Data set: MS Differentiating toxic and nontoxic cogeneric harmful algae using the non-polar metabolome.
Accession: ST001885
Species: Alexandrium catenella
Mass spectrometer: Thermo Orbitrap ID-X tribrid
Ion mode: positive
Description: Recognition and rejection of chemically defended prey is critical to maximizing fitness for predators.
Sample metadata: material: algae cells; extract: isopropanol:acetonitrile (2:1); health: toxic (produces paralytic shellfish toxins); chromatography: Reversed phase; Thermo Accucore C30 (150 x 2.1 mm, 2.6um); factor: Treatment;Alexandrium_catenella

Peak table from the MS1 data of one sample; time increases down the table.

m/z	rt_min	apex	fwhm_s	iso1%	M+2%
1661.500	8.19	9.6e5	2	96	-
851.710	8.20	3.4e6	6	50	17
1114.901	8.20	2.4e6	4	73	31
1118.911	8.20	2.3e6	5	-	-
1202.911	8.20	2.1e6	3	72	26
1508.288	8.20	2.0e6	5	93	41
1823.496	8.20	1.1e6	2	-	-
1214.932	8.20	9.9e5	6	56	-
834.752	8.20	9.7e5	2	-	-
1558.303	8.20	8.0e5	3	-	-
1654.415	8.20	6.6e5	4	82	-
1705.434	8.20	6.4e5	5	-	-
1079.804	8.20	5.5e5	3	-	-
479.393	8.21	7.9e5	4	-	-
279.159	8.21	4.8e5	4	-	-
935.789	8.21	4.8e5	3	-	-
1088.885	8.22	6.9e5	4	-	-
493.408	8.22	5.1e5	3	-	-
782.724	8.22	4.3e5	2	-	-
361.222	8.22	4.1e5	2	-	-
1794.485	8.23	2.7e6	4	-	-
834.755	8.23	2.7e6	2	50	-
954.791	8.23	2.3e6	3	75	38
1605.380	8.23	2.2e6	4	124	59
1556.368	8.23	1.6e6	2	44	-
1632.399	8.23	1.1e6	2	-	-
928.833	8.23	8.7e5	7	74	-
901.796	8.23	7.9e5	3	-	-
1730.445	8.23	7.4e5	6	-	-
1170.942	8.23	7.2e5	2	-	-
1611.338	8.23	6.9e5	4	-	-
1802.481	8.23	5.9e5	3	-	-
877.726	8.24	3.1e6	3	55	-
1782.478	8.24	1.2e6	2	91	97
1858.508	8.25	1.0e6	2	108	-
1004.864	8.25	8.0e5	5	-	-
1756.463	8.25	6.1e5	2	-	-
1879.569	8.26	3.3e6	3	118	81
963.812	8.26	1.8e6	6	-	-
976.816	8.26	1.0e6	6	-	-
914.867	8.26	9.3e5	5	-	-
1701.488	8.26	2.1e6	6	161	75
900.796	8.26	1.9e6	3	-	-
876.784	8.26	1.2e6	6	-	-
649.519	8.26	9.8e5	5	-	-
1851.163	8.26	9.0e5	6	-	-
577.519	8.27	3.1e6	5	46	-
173.449	8.27	2.8e6	6	-	-
964.833	8.27	1.2e6	8	-	-
856.776	8.27	1.1e6	3	-	-
173.448	8.28	2.8e6	4	-	-
964.816	8.28	1.0e6	8	-	-
930.808	8.28	9.8e5	5	-	-
1835.503	8.28	9.2e5	7	-	-
937.799	8.28	7.1e5	4	-	-
551.503	8.29	1.7e6	5	32	-
623.503	8.29	1.0e6	5	-	-
905.760	8.29	9.2e5	5	70	-
943.715	8.29	8.3e5	9	62	-
1756.462	8.30	5.2e5	4	153	-
952.827	8.31	2.2e6	6	81	-
808.739	8.31	1.1e6	7	69	-
965.836	8.31	1.0e6	8	-	-
1116.917	8.31	5.9e5	3	-	-
871.758	8.32	4.1e6	5	-	-
978.848	8.32	3.3e6	7	75	-
1009.890	8.32	2.2e6	7	-	-
952.833	8.32	1.3e6	2	-	-
1735.520	8.32	1.2e6	3	-	-
1051.852	8.32	1.1e6	4	-	-
1117.920	8.32	7.9e5	3	-	-
1780.461	8.32	6.8e5	4	-	-
1217.951	8.32	6.4e5	4	-	-
929.748	8.33	3.1e6	9	-	-
1832.493	8.33	2.0e6	8	118	92
1806.478	8.33	2.0e6	4	130	96
1152.895	8.33	1.5e6	8	80	-
1050.848	8.33	9.7e5	4	-	-
1739.514	8.33	9.7e5	2	-	-
1737.518	8.33	9.2e5	3	-	-
940.833	8.33	8.4e5	3	-	-
770.706	8.33	6.7e5	5	-	-
1782.471	8.33	5.0e5	3	-	-
917.699	8.33	4.9e5	4	-	-
852.714	8.34	6.1e5	3	-	-
795.727	8.34	5.3e5	4	-	-
784.721	8.35	4.7e5	3	-	-
1868.504	8.36	2.3e6	3	-	-
1905.585	8.36	1.1e6	3	82	79
1858.509	8.36	1.0e6	4	105	-
796.739	8.36	8.2e5	2	-	-
1896.516	8.36	7.5e5	2	98	89
835.758	8.36	6.1e5	8	-	-
279.159	8.36	5.7e5	7	-	-
1931.600	8.36	5.5e5	2	173	83
1886.533	8.36	5.3e5	3	70	-
1884.524	8.36	4.8e5	2	-	-
1031.884	8.36	4.1e5	2	-	-
953.757	8.37	4.1e6	4	56	-
1002.848	8.37	2.0e6	3	81	29
1940.582	8.37	7.2e5	3	96	-
995.746	8.37	5.4e5	3	-	-
750.559	8.37	4.1e5	4	-	-
894.755	8.37	1.2e6	6	75	-
868.739	8.37	6.9e5	5	-	-
886.786	8.37	5.7e5	6	62	-
1943.582	8.37	4.3e5	3	93	-
413.266	8.38	5.3e5	4	-	-
1003.773	8.38	5.0e5	3	85	-
969.774	8.38	4.7e5	4	-	-
968.771	8.38	4.5e5	5	-	-
436.342	8.38	4.0e5	4	-	-
492.405	8.39	2.0e6	6	36	-
973.805	8.39	4.4e5	3	-	-
972.802	8.39	4.3e5	2	-	-
860.770	8.40	2.6e6	3	55	17
877.726	8.40	1.4e6	3	-	-
878.729	8.40	1.3e6	3	-	-
1026.848	8.40	1.3e6	3	78	21
903.742	8.40	1.2e6	3	87	21
1020.896	8.40	1.0e6	3	99	53
1034.911	8.40	9.8e5	2	84	42
1126.880	8.40	9.2e5	3	94	51
458.420	8.40	6.8e5	5	-	-
1832.571	8.40	6.8e5	3	95	-
1070.910	8.40	6.2e5	3	52	-
1837.527	8.40	4.5e5	3	83	-
1811.512	8.40	4.1e5	2	-	-
1084.927	8.40	3.9e5	2	-	-
1785.497	8.40	3.8e5	2	-	-
942.849	8.41	3.3e6	3	-	-
968.864	8.41	2.5e6	3	67	27
982.880	8.41	1.3e6	3	82	31
1779.538	8.41	8.0e5	4	103	79
1760.492	8.41	7.6e5	2	91	-
1805.551	8.41	7.1e5	3	114	90
1735.482	8.41	6.5e5	2	-	-
1115.905	8.41	5.8e5	8	-	-
1142.923	8.41	4.1e5	3	-	-
936.802	8.42	5.5e5	3	-	-
1755.537	8.43	3.2e6	3	108	73
1729.522	8.43	2.5e6	4	119	-
921.713	8.43	5.9e5	2	-	-
1709.466	8.43	4.3e5	3	-	-
1703.506	8.44	2.3e6	3	99	-
878.808	8.44	1.3e6	3	-	-
890.817	8.44	1.3e6	3	-	-
1677.491	8.45	1.6e6	3	157	-
1811.536	8.45	9.7e5	2	-	-
904.833	8.46	3.6e6	5	73	-
889.797	8.46	1.1e6	7	80	-
880.829	8.46	8.5e5	5	-	-
577.519	8.47	3.7e6	5	44	-
603.535	8.47	2.9e6	4	35	-
173.449	8.47	2.7e6	4	-	-
854.759	8.47	1.4e6	6	-	-
836.771	8.47	7.0e5	4	-	-
862.786	8.47	7.0e5	4	-	-
841.782	8.47	6.9e5	6	-	-
1851.154	8.47	5.5e5	8	-	-
863.781	8.48	1.8e6	7	49	-
855.762	8.48	1.3e6	6	-	-
1239.047	8.48	6.8e5	6	-	-
1025.836	8.48	1.7e6	4	-	-
1635.441	8.49	1.2e6	6	-	-
829.506	8.49	7.0e5	3	-	-
855.845	8.49	6.0e5	4	-	-
1282.965	8.49	5.8e5	6	-	-
816.085	8.49	5.6e5	4	-	-
1942.522	8.50	2.2e6	4	147	-
173.448	8.51	2.3e6	7	-	-
1661.456	8.51	2.0e6	7	34	-
909.858	8.51	1.4e6	6	-	-
1280.958	8.51	1.0e6	3	-	-
1213.031	8.51	9.0e5	7	103	-
1575.443	8.51	7.1e5	4	102	-
891.821	8.51	6.5e5	9	-	-
880.833	8.52	3.3e6	4	47	-
851.789	8.52	3.1e6	4	39	-
923.789	8.52	3.1e6	6	-	-
1634.438	8.52	3.0e6	6	-	-
894.754	8.52	3.0e6	2	64	-
878.817	8.52	2.8e6	6	74	-
868.739	8.52	2.6e6	3	-	-
1024.833	8.52	2.2e6	5	-	-
1140.917	8.52	2.0e6	6	64	-
1000.833	8.52	1.7e6	4	68	-
897.774	8.52	1.4e6	4	-	-
864.802	8.52	1.2e6	7	59	-
882.791	8.52	1.1e6	4	-	-
801.694	8.52	9.9e5	6	80	-
551.503	8.52	5.7e5	3	-	-
908.807	8.53	2.2e6	4	63	30
1606.415	8.53	1.5e6	3	64	40
970.879	8.53	1.2e6	4	97	-
1117.920	8.53	9.1e5	10	-	-
1703.507	8.53	7.9e5	3	-	-
338.342	8.53	6.4e5	3	-	-
1731.536	8.54	2.9e6	4	122	84
1757.548	8.54	6.9e5	3	92	-
